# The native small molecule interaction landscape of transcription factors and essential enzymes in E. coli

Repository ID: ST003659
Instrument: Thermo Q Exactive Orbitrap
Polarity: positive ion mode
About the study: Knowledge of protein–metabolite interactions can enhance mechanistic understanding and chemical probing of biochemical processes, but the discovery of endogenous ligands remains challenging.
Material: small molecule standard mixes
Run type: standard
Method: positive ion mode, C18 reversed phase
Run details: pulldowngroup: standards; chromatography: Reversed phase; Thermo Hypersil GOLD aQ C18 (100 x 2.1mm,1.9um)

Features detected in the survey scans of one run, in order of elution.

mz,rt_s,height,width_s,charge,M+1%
243.138,226,3.1e4,45,-,-
208.990,226,2.3e4,13,-,-
256.975,227,3.0e5,4,-,-
238.964,227,2.5e5,6,-,-
181.086,227,2.1e5,6,-,-
176.964,227,1.9e5,4,-,-
297.026,227,1.2e5,4,-,-
192.959,227,1.2e5,4,-,-
609.282,227,1.2e5,6,-,-
279.016,227,1.1e5,4,-,-
552.266,227,7.9e4,4,-,-
270.991,227,7.6e4,8,-,-
228.935,227,6.0e4,4,-,-
252.980,227,4.9e4,6,-,-
401.072,227,4.0e4,20,-,-
261.110,227,2.7e4,4,-,-
309.043,227,2.4e4,8,-,-
415.088,227,2.4e4,4,-,-
253.107,227,2.3e4,6,-,-
381.189,227,1.9e4,7,-,-
297.243,227,1.9e4,20,-,-
353.069,227,1.7e4,6,-,-
255.032,227,1.6e4,4,-,-
361.058,228,5.6e4,5,-,-
328.213,228,3.0e4,5,-,-
327.181,228,1.7e4,8,-,-
331.115,229,2.2e5,7,1,18
481.401,229,1.4e5,14,-,-
594.474,229,8.2e4,5,-,-
319.063,229,6.6e4,7,-,-
309.133,229,4.1e4,7,-,-
365.091,229,3.5e4,4,-,-
192.138,229,3.0e4,4,-,-
289.073,230,1.6e5,5,-,-
231.138,230,1.1e5,7,-,-
231.159,230,5.9e4,6,-,-
305.136,231,3.0e5,5,-,-
209.154,231,2.9e5,6,-,-
213.146,231,2.8e5,5,-,-
291.089,231,1.8e5,6,-,-
